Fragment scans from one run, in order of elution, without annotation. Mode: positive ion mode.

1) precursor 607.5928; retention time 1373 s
strong (>30%): 495.2681 551.3298
medium (5-30%): 439.2040 537.3063 547.7740 568.3618
weak (<5%): 99.8823 130.1621 150.0968 283.7841 408.8714 412.2305

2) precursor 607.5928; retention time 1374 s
strong (>30%): 300.2392 551.2971 572.5421 590.5702
medium (5-30%): 299.2099 301.2867 346.2786 347.3047 348.3234 495.2946 571.6945 589.3864
weak (<5%): 341.3899 570.5473

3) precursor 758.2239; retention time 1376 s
strong (>30%): 149.0454 225.0436 281.0520 299.0627 355.0710 359.0295 415.0378
medium (5-30%): 167.0560 221.0851 239.0957 285.0107 341.0186 344.9774 429.0900

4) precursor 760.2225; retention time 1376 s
strong (>30%): 149.0452 167.0559 221.0848 225.0435 239.0954 281.0518 299.0625 300.0632 301.0602 355.0704 359.0292 360.0298 361.0272 417.0356

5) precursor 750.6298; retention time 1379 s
strong (>30%): 184.0421
medium (5-30%): 185.0289 186.0578

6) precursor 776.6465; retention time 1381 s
strong (>30%): 184.0426 733.5314
medium (5-30%): 185.0552 635.6002
weak (<5%): 186.0437 414.3392 653.7015 734.2370

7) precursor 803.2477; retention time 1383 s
strong (>30%): 184.0150 759.4984
medium (5-30%): 185.0377 186.1278 661.5984 679.6745 760.6599 785.5456
weak (<5%): 414.2828 492.4413 639.5929 662.7286

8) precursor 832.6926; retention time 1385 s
strong (>30%): 415.2719 418.2892 647.7159 691.6329 774.6974 832.6956
medium (5-30%): 492.4211 523.4012 551.4042 730.6299 731.6283 773.6577 788.6307 814.8045

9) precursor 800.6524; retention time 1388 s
strong (>30%): 184.0614
medium (5-30%): 658.6942 659.6664 740.6395 800.6544
weak (<5%): 185.0870 657.7098 739.6636 741.6437

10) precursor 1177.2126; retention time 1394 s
strong (>30%): 770.6964 809.7221 856.9697 872.8281 878.0732 910.5540 1087.8639 1118.8219 1120.1300 1120.8580 1146.8967
medium (5-30%): 269.2480 1091.2191 1165.1346

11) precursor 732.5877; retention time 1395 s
strong (>30%): 591.6039
medium (5-30%): 340.3718 392.3569 393.3308 394.3333 714.6492
weak (<5%): 339.3478 341.3599 364.3299 365.3041

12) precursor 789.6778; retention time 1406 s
strong (>30%): 184.0190
medium (5-30%): 185.0206 185.9949 770.6247 771.7398

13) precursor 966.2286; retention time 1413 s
strong (>30%): 933.0587 934.0785 949.9819
medium (5-30%): 846.1303 948.3892
weak (<5%): 402.2242 577.6459 669.9631 772.2063 843.7016 845.3664 879.1133 906.9054 907.6419

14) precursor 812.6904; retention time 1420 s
strong (>30%): 184.0742
medium (5-30%): 146.9827 196.9514 207.9988 264.2696 265.2745 282.2815 324.0096 413.2219 583.6494 605.5547 629.5577 740.4041 753.5691

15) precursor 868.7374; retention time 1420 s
strong (>30%): 792.6946 810.7058
medium (5-30%): 184.0497 528.3736 630.6397 648.5100 809.8564
weak (<5%): 564.4653 661.6387 683.6688 781.6403 808.6302 825.6658

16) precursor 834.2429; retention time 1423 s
strong (>30%): 149.0453 221.0849 225.0436 239.0956 285.0103 299.0626 355.0707 356.0712 357.0684 359.0291
medium (5-30%): 167.0558 300.0633 301.0605 361.0273

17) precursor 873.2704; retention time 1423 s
strong (>30%): 731.5854 732.6635 813.7179 829.6079 830.6514
medium (5-30%): 687.7162 814.7286
weak (<5%): 400.2807 749.8178 750.7720 766.5303 790.4070 826.7079 854.6642

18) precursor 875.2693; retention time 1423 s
strong (>30%): 183.9914 689.6741 733.8232 815.7952 816.6909
medium (5-30%): 490.4311 550.3732 587.7810 690.7454 755.7850 790.7817 831.7088 839.4188 856.6751

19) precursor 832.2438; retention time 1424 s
strong (>30%): 221.0852 239.0959 299.0628 355.0712 359.0296
medium (5-30%): 149.0454 167.0561 225.0437 281.0520 285.0107 341.0188 344.9776 415.0380 418.9965

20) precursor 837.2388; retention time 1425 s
strong (>30%): 146.9822 149.0453 299.0623 300.0636 301.0604 355.0706 356.0713 357.0687 358.0691 359.0670 361.0273 653.6053 654.6166 778.6102

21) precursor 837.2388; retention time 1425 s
strong (>30%): 355.0657 356.0751 357.0668 358.0644 359.0939 777.6197 778.6154
medium (5-30%): 269.0229 281.0191 282.0261 283.0634 284.0798 360.0994 506.1017

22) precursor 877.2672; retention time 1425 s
strong (>30%): 184.1118 735.5946 818.1603
medium (5-30%): 551.5251 554.4338 561.1857 633.5993 736.7845 776.6813 788.9490 794.5316 818.8335 819.6465 858.9183

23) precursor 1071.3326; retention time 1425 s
strong (>30%): 341.1262 355.1235 356.2493 371.1320 372.3707 429.2365 445.1629 447.2389
medium (5-30%): 267.0879 281.1082 342.1464 357.2751 431.1498 446.0639

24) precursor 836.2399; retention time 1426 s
strong (>30%): 149.0453 221.0852 239.0958 299.0630 301.0601 355.0711 356.0718 357.0689 358.0698 361.0277
medium (5-30%): 167.0556 241.0928 300.0637 652.6042

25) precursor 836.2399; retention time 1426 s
strong (>30%): 355.1249 356.1009 357.1263 358.1298 776.6301
medium (5-30%): 267.0585 281.0865 282.0916 283.1227 359.1106 431.2072 505.1972 507.1596 777.6435

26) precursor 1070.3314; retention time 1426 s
strong (>30%): 267.0739 281.1266 342.0681 355.1248 356.1377 371.1334 372.1475 429.1816 445.1344 446.2080
medium (5-30%): 340.8680 416.1098 430.1358 503.1093

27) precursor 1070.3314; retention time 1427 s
strong (>30%): 266.9627 281.0349 340.9713 355.0095 371.0910 429.0563 445.1556
medium (5-30%): 250.9828 325.0212 415.0802 503.1414 519.2335 988.6248 1010.8676

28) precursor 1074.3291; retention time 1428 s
strong (>30%): 184.0711 259.2753 281.8622 324.0149 359.9619 379.7106 411.1345 541.0721 666.6888 679.7882 751.8024 812.8606 818.6418 877.9453

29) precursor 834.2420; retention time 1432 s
strong (>30%): 149.0454 184.0739 221.0854 225.0440 239.0957 285.0101 299.0631 301.0610 355.0711 356.0712 357.0687 359.0298
medium (5-30%): 167.0559 300.0635

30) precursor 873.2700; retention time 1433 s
strong (>30%): 731.6414 790.8055 791.7389 812.7218 813.7419 814.6436 829.5212 830.6970
medium (5-30%): 687.6742 688.6653 815.5247 816.1363 854.7950 855.6725

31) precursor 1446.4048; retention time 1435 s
strong (>30%): 863.7183 939.1934 1242.8698 1415.1134
medium (5-30%): 1390.3809 1403.4717

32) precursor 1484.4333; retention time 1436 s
strong (>30%): 713.5765 891.8666 1193.2845
medium (5-30%): 929.5964 1162.4340 1303.9498 1353.9960

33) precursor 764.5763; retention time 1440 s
strong (>30%): 640.6024
medium (5-30%): 146.9823
weak (<5%): 184.0735 600.6093 618.6216

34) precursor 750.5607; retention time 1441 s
strong (>30%): 626.6146 707.5935
medium (5-30%): 184.1069 185.0719 364.2941 387.3396 390.2293 412.3522 607.8525 652.6229 663.5132 690.7175 692.6741 732.4960

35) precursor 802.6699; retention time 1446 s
strong (>30%): 184.0424 802.6776
medium (5-30%): 185.0510
weak (<5%): 167.9841 759.6197 760.6520

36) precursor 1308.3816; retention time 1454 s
strong (>30%): 886.8226 955.5818 1087.0771 1209.0828 1226.7075 1250.1246 1293.2142
medium (5-30%): 893.6667 926.4484 1251.7821

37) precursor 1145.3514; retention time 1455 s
strong (>30%): 267.0822 341.0650 342.0849 355.1136 356.0986 357.3561 371.2020 372.1295 373.1840 429.1098 431.2019 445.1096 447.1821
medium (5-30%): 445.9410

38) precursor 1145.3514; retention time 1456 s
strong (>30%): 281.0547 341.1729 355.0580 356.1929 371.0834 372.1545 429.1675 430.1750 445.1751 446.1677
medium (5-30%): 267.1867 342.0761 503.1910 520.1044

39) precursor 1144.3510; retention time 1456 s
strong (>30%): 281.0819 341.0588 355.0657 371.0733 429.0975 445.1270 503.1759
medium (5-30%): 251.0036 267.0060 325.0395 327.1738 519.1210 1083.6405 1126.3066

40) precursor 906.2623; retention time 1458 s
strong (>30%): 149.0451 221.0851 225.0436 239.0958 285.0112 299.0625 355.0710 359.0291
medium (5-30%): 167.0560 281.0517 341.0190 415.0374 418.9973 429.0896

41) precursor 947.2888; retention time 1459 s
strong (>30%): 580.4926 647.7057 690.4328 695.6088 775.6216 803.6763 804.7902 859.9144 860.8896 862.5342 888.0442 928.5183 930.7669
medium (5-30%): 802.6608

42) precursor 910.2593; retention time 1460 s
strong (>30%): 341.0641 343.0419 357.1199 429.1796 430.1532 431.1251 432.1053 433.1227
medium (5-30%): 283.1180 342.1385 344.1410 355.1390 356.0660 358.0997

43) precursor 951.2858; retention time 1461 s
strong (>30%): 866.7589 892.8124 893.7802
medium (5-30%): 834.7539 869.7341 901.7218 920.8156
weak (<5%): 510.4871 729.0959 911.8062 933.8115

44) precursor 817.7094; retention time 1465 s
strong (>30%): 184.0603
medium (5-30%): 185.0596 798.7130 799.8159
weak (<5%): 186.0648

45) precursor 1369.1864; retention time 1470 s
strong (>30%): 521.5700 575.5876 795.4886 849.5742
medium (5-30%): 519.4761 547.6433 549.4971 605.5579 804.1733 821.4105 823.5049 835.5214 1017.1927 1148.0258

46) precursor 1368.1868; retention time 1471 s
strong (>30%): 765.1033 821.5746 846.7197 847.7092 1349.5991 1350.8121 1368.2053
medium (5-30%): 409.2823 573.7211 726.1130 775.4518 792.4155 872.6787 983.7673

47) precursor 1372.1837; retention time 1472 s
strong (>30%): 795.6433 796.5629 797.4994 849.5729 850.5239 851.5808
medium (5-30%): 521.5663 522.6315 523.4747 550.6606 576.5074 823.4575 824.3877 852.2739

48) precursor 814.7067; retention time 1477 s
strong (>30%): 184.0740
medium (5-30%): 252.2682 264.2689 265.2727 709.2615
weak (<5%): 185.0771 224.8046 266.2746 404.4863 501.5826 508.7566 527.0126 591.2617 768.1475

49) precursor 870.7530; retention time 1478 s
strong (>30%): 794.7643
medium (5-30%): 184.0800 632.6667 650.6290 812.2120 812.8424
weak (<5%): 793.4996

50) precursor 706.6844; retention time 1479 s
strong (>30%): 184.0739
medium (5-30%): 105.8970 136.9993 297.1318 313.3099 327.9048 445.4718 556.2081 580.3678 648.7592 676.3159 690.9954
weak (<5%): 201.9678

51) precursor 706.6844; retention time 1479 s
strong (>30%): 706.6742
medium (5-30%): 184.1332 369.4557 565.6523 579.4655 580.4167 630.6493 648.6245 688.6198 689.4683
weak (<5%): 404.1623 581.1686 608.4758 616.9138

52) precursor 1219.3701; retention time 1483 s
strong (>30%): 281.0492 341.0435 342.0898 355.1576 356.1970 371.1766 372.1772 429.1208 430.2029 445.1350 446.1064 519.0795
medium (5-30%): 325.1363 520.0833

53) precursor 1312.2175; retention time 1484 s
strong (>30%): 953.7123 1190.2048 1279.4683 1295.4817
medium (5-30%): 844.5679 1014.2803 1193.8181 1278.6200
weak (<5%): 928.1296 1025.9100

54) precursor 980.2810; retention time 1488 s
strong (>30%): 149.0455 167.0561 221.0853 225.0438 239.0959 281.0520 299.0630 355.0714 359.0298 415.0378
medium (5-30%): 285.0110 341.0186 344.9782 429.0900

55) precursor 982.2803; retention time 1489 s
strong (>30%): 149.0453 167.0560 221.0854 225.0437 239.0958 281.0522 285.0104 299.0627 300.0627 355.0712 357.0688 359.0297 360.0303 361.0281

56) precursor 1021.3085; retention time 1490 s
strong (>30%): 710.7477 726.4437 881.8824 919.6747 961.6288 1002.4892
medium (5-30%): 290.1938 611.2770 627.6754 878.7153 938.8049 963.0383 1003.1876 1012.9951

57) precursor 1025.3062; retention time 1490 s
strong (>30%): 506.6036 642.5411 684.4875 956.7262 964.7332 989.0327 1007.1694 1008.0021
medium (5-30%): 279.3038 343.1564 698.8715 785.7642 966.9998 994.9214

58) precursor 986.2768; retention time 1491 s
strong (>30%): 281.0511 282.0008 283.0753 284.0879 343.0687 357.1422 430.2004 431.0464 432.0658 433.0603 434.1994 505.0836 506.1918 507.1639

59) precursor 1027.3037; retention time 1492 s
strong (>30%): 803.9041 939.0854 1008.5075
medium (5-30%): 324.7618 518.3719 563.6719 611.0974 731.2414 781.7995 885.9117 942.5355 967.3654 992.1042 1009.3080

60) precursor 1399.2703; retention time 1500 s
strong (>30%): 550.6193 576.6825 577.6160 823.4827 824.5042 825.5511 849.4705 850.4722 851.5168 878.6985
medium (5-30%): 522.4525 551.5674 575.5173 796.6333

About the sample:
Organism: Homo sapiens
Mass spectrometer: LTQ Orbitrap Velos
Study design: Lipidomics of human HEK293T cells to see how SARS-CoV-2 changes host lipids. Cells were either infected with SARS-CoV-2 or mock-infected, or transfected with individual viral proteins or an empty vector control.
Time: 48 h
Material: cells
Treatment: GFP plasmid
Strain: HEK293T
Dataset: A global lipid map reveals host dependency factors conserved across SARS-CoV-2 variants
